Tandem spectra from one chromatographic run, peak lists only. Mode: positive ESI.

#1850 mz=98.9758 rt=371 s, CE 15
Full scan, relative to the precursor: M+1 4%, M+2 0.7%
n	MZ	Relative
1	61.574	157
2	62.063	324
3	66.032	1000
4	68.196	809
5	78.619	494
6	88.703	303

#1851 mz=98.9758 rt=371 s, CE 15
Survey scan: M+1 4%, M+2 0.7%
n	MZ	Relative
1	96.893	1000

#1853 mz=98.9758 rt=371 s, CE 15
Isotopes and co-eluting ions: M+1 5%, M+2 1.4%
n	MZ	Relative
1	60.975	500
2	66.013	848
3	68.012	478
4	77.090	1000

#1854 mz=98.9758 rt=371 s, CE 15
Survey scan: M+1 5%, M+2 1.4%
n	MZ	Relative
1	55.903	1000

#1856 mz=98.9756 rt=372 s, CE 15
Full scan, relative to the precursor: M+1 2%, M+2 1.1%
n	MZ	Relative
1	54.268	194
2	57.521	284
3	66.736	529
4	78.810	539
5	81.437	422
6	95.835	353
7	96.156	1000

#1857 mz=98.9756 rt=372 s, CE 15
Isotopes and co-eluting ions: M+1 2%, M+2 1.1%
n	MZ	Relative
1	76.075	1000

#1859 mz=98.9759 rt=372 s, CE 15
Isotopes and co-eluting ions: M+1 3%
n	MZ	Relative
1	50.344	234
2	50.619	719
3	52.359	305
4	55.561	211
5	65.623	328
6	66.848	430
7	68.951	156
8	71.738	1000
9	78.571	289
10	83.303	138
11	88.819	149
12	90.359	180

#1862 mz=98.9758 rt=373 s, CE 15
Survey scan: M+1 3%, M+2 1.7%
n	MZ	Relative
1	51.685	703
2	52.948	374
3	56.266	662
4	56.357	203
5	58.252	284
6	59.077	500
7	66.455	230
8	74.583	473
9	75.549	241
10	95.056	1000

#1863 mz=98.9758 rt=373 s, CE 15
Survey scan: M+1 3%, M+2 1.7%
n	MZ	Relative
1	68.306	1000

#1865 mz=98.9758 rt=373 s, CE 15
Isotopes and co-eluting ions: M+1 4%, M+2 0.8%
n	MZ	Relative
1	63.418	241
2	69.852	1000
3	73.180	329
4	79.825	753
5	82.131	463
6	83.975	205
7	88.109	384

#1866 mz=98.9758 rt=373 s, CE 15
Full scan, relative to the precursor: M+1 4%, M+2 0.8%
n	MZ	Relative
1	54.758	296
2	66.072	1000
3	96.867	439

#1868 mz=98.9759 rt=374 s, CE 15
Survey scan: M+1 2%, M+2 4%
n	MZ	Relative
1	56.980	239
2	87.033	1000
3	92.971	333

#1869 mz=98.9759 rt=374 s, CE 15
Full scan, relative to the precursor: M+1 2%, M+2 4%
n	MZ	Relative
1	96.261	1000

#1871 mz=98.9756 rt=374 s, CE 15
n	MZ	Relative
1	51.736	162
2	67.022	586
3	67.994	404
4	78.163	424
5	79.761	485
6	82.026	1000

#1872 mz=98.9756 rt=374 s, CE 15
n	MZ	Relative
1	73.749	1000

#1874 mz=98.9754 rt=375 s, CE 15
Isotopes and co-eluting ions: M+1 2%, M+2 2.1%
n	MZ	Relative
1	61.011	322
2	63.083	302
3	68.009	373
4	77.928	237
5	82.092	1000

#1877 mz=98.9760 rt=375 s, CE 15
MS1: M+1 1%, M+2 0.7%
n	MZ	Relative
1	51.960	754
2	53.076	263
3	88.898	314
4	91.013	1000

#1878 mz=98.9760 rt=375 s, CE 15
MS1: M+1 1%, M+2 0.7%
n	MZ	Relative
1	59.296	1000
2	65.437	804

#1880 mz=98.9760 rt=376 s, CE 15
n	MZ	Relative
1	52.765	105
2	52.856	67
3	59.153	115
4	64.292	147
5	68.537	225
6	73.341	258
7	75.244	134
8	75.856	91
9	79.646	201
10	83.695	163
11	85.548	172
12	88.478	129
13	94.984	1000
14	96.968	108

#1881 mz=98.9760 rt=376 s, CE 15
n	MZ	Relative
1	67.384	1000

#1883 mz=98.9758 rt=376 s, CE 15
n	MZ	Relative
1	51.028	556
2	67.114	333
3	68.854	810
4	69.420	873
5	93.773	1000
6	95.350	238

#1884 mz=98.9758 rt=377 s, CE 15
n	MZ	Relative
1	91.660	1000

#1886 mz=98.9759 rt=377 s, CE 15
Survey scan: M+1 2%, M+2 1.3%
n	MZ	Relative
1	57.960	333
2	60.847	759
3	75.125	1000
4	82.322	352
5	85.100	722
6	85.459	537
7	85.732	667

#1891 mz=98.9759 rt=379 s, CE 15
n	MZ	Relative
1	60.361	1000
2	65.626	831
3	68.098	678
4	74.781	678
5	76.292	322
6	88.993	572
7	94.177	305

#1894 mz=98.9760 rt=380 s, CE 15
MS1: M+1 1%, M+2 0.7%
n	MZ	Relative
1	52.516	662
2	56.385	275
3	65.529	824
4	68.878	1000
5	74.967	569
6	76.872	667
7	78.829	412
8	83.230	347
9	89.257	431

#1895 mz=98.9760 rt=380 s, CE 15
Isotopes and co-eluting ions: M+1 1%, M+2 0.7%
n	MZ	Relative
1	77.703	1000

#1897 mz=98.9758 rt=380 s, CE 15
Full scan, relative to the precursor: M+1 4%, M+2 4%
n	MZ	Relative
1	67.519	558
2	71.483	1000

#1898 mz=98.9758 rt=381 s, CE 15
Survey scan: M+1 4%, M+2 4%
n	MZ	Relative
1	65.323	378
2	83.138	1000

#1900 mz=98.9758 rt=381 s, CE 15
n	MZ	Relative
1	51.608	678
2	52.867	667
3	74.072	678
4	79.235	494
5	85.286	414
6	91.238	1000
7	96.221	460

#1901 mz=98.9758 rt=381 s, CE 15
n	MZ	Relative
1	54.242	766
2	60.725	766
3	72.434	1000
4	76.810	511

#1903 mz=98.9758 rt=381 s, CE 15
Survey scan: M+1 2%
n	MZ	Relative
1	50.201	528
2	60.226	831
3	65.957	1000
4	80.787	859
5	85.621	750

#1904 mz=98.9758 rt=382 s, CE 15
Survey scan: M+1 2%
n	MZ	Relative
1	63.036	1000
2	71.191	815

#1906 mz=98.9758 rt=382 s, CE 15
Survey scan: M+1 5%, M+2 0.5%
n	MZ	Relative
1	52.037	511
2	72.991	444
3	83.935	1000
4	87.079	974

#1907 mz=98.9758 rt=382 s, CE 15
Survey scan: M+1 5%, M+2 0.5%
n	MZ	Relative
1	51.917	697
2	65.368	1000

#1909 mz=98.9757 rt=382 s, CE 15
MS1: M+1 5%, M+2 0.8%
n	MZ	Relative
1	64.532	396
2	65.357	297
3	68.829	446
4	68.838	384
5	75.002	756
6	75.230	1000
7	75.890	334
8	94.277	272

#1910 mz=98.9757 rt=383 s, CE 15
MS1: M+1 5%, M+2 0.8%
n	MZ	Relative
1	77.234	1000
2	77.802	595

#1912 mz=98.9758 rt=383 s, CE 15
n	MZ	Relative
1	51.984	771
2	66.643	1000
3	76.113	729

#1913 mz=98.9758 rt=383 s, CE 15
n	MZ	Relative
1	78.569	1000

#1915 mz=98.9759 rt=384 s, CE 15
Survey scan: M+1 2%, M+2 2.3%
n	MZ	Relative
1	52.881	455
2	61.289	962
3	61.329	897
4	64.970	1000
5	74.493	559
6	75.920	347
7	85.848	195

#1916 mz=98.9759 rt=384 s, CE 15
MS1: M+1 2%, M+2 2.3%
n	MZ	Relative
1	90.736	1000

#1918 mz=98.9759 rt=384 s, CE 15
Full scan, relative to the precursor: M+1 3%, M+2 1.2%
n	MZ	Relative
1	50.120	537
2	53.610	648
3	55.822	259
4	58.728	556
5	70.991	278
6	82.742	296
7	83.065	259
8	91.813	1000
9	92.928	463

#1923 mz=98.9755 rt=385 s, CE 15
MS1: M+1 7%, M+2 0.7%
n	MZ	Relative
1	52.983	377
2	70.126	251
3	76.670	166
4	77.484	1000
5	87.827	267
6	88.435	656
7	88.473	156
8	88.495	411
9	88.609	889
10	96.079	211

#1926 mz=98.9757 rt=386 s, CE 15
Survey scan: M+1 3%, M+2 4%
n	MZ	Relative
1	53.392	346
2	56.453	1000
3	62.363	368
4	62.475	597
5	76.841	351
6	78.831	720
7	80.655	404
8	83.923	263
9	84.103	860

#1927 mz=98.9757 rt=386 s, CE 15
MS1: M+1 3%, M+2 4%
n	MZ	Relative
1	72.682	1000

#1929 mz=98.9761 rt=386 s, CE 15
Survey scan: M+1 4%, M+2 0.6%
n	MZ	Relative
1	50.673	387
2	54.085	1000
3	57.881	188
4	72.174	587
5	72.857	250
6	74.032	276

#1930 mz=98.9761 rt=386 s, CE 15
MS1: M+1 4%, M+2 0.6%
n	MZ	Relative
1	82.423	769
2	88.572	1000

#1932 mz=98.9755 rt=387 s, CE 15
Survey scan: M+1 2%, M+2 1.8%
n	MZ	Relative
1	51.271	1000
2	57.363	542
3	68.575	917
4	80.709	917
5	81.011	438
6	82.128	938

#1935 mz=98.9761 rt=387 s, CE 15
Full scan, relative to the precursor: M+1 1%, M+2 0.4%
n	MZ	Relative
1	62.918	506
2	63.777	480
3	65.392	221
4	66.079	1000
5	72.542	286
6	83.241	247
7	84.232	442

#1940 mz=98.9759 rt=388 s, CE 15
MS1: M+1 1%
n	MZ	Relative
1	54.528	306
2	55.682	772
3	62.624	571
4	69.925	592
5	71.430	324
6	76.707	694
7	78.517	551
8	81.792	1000
9	95.119	531

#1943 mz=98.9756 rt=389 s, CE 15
n	MZ	Relative
1	57.967	920
2	76.016	1000
3	76.906	460
4	80.994	600
5	82.113	780

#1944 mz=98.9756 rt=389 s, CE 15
n	MZ	Relative
1	63.906	1000
2	64.048	708
3	68.908	446
4	79.052	807

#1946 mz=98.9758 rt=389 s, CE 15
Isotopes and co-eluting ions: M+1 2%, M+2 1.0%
n	MZ	Relative
1	69.964	326
2	82.908	372
3	91.885	674
4	96.880	1000

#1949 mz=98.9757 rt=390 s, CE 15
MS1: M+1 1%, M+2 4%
n	MZ	Relative
1	59.948	385
2	63.156	282
3	64.328	795
4	64.390	333
5	65.405	192
6	71.653	256
7	73.819	436
8	87.727	256
9	90.812	1000
10	94.724	423

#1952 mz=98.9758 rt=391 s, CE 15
n	MZ	Relative
1	52.127	233
2	60.581	668
3	61.664	855
4	77.313	487
5	77.539	1000

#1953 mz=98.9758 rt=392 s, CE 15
n	MZ	Relative
1	87.546	1000

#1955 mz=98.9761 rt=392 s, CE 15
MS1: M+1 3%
n	MZ	Relative
1	53.204	261
2	66.576	173
3	66.912	1000
4	84.330	323
5	84.919	272
6	92.652	228

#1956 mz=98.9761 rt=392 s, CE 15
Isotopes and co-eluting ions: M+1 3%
n	MZ	Relative
1	93.839	1000

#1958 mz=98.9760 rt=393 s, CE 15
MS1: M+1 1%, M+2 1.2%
n	MZ	Relative
1	55.029	623
2	60.923	1000
3	67.899	771
4	71.093	312

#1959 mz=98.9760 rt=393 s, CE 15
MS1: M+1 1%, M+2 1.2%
n	MZ	Relative
1	64.593	59
2	69.718	109
3	72.462	98
4	81.768	1000
5	86.541	336
6	90.389	102

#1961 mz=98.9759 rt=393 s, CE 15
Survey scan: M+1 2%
n	MZ	Relative
1	52.636	963
2	55.437	333
3	56.955	443
4	58.269	517
5	62.141	889
6	70.473	1000
7	72.770	833
8	73.148	871
9	82.942	352
10	83.934	259
11	86.530	774
12	88.154	741
13	95.260	421
14	96.463	556

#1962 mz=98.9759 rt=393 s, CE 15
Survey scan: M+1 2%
n	MZ	Relative
1	52.436	738
2	79.268	1000
3	79.284	237

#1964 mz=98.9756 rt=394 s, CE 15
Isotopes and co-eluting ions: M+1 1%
n	MZ	Relative
1	54.552	213
2	55.392	694
3	72.293	333
4	72.997	1000
5	77.705	250
6	95.521	269

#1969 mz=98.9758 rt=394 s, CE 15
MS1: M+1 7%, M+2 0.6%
n	MZ	Relative
1	50.863	354
2	51.677	560
3	58.630	480
4	58.658	300
5	60.715	900
6	62.623	440
7	72.581	980
8	72.625	340
9	86.914	580
10	89.969	680
11	91.344	1000

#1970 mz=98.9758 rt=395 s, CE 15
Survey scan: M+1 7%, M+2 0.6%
n	MZ	Relative
1	83.408	1000
2	89.666	239

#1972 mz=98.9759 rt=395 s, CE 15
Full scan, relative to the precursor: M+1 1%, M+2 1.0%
n	MZ	Relative
1	58.922	478
2	64.929	644
3	78.089	1000
4	90.033	717

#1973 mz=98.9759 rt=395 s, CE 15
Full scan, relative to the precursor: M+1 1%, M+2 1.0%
n	MZ	Relative
1	68.292	1000

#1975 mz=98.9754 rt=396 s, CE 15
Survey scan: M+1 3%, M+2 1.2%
n	MZ	Relative
1	56.283	500
2	60.628	1000
3	78.122	273
4	79.092	136
5	93.555	200
6	96.086	255

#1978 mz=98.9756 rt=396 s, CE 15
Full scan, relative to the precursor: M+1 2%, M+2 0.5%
n	MZ	Relative
1	52.351	908
2	59.201	723
3	60.868	938
4	70.093	231
5	72.317	1000
6	74.389	292
7	76.574	938
8	79.524	416

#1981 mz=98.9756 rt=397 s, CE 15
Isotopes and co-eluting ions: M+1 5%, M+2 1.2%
n	MZ	Relative
1	58.171	390
2	63.848	366
3	65.296	1000
4	65.299	295
5	66.016	274
6	68.326	335
7	69.910	701
8	85.340	549
9	85.976	229
10	91.303	259
11	94.572	716

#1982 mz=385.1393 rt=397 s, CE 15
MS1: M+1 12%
n	MZ	Relative
1	90.065	38
2	130.833	53
3	136.059	137
4	236.248	61
5	247.085	117
6	251.993	99
7	252.297	36
8	253.129	73
9	265.066	73
10	283.109	265
11	289.681	125
12	301.120	97
13	301.127	85
14	303.190	44
15	316.993	40
16	327.174	32
17	367.131	44
18	385.140	1000

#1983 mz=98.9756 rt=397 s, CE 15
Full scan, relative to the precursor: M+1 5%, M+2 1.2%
n	MZ	Relative
1	87.772	1000

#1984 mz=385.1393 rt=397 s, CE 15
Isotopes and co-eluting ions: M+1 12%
n	MZ	Relative
1	114.091	206
2	119.082	302
3	136.053	209
4	136.062	779
5	158.024	163
6	171.057	384
7	227.044	372
8	267.133	221
9	283.111	233
10	301.112	972
11	301.125	531
12	301.674	221
13	308.785	709
14	339.886	349
15	381.692	198
16	385.139	1000

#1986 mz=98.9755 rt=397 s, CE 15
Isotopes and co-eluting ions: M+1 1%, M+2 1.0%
n	MZ	Relative
1	50.567	595
2	58.575	430
3	61.755	1000
4	64.785	468
5	72.175	190
6	72.366	494
7	73.829	456
8	83.171	924
9	83.940	506
10	90.389	190
11	93.570	520
12	95.153	760

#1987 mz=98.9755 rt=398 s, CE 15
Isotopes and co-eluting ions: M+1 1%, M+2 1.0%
n	MZ	Relative
1	53.413	1000
2	58.518	596

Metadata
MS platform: Waters SYNAPT G2-S
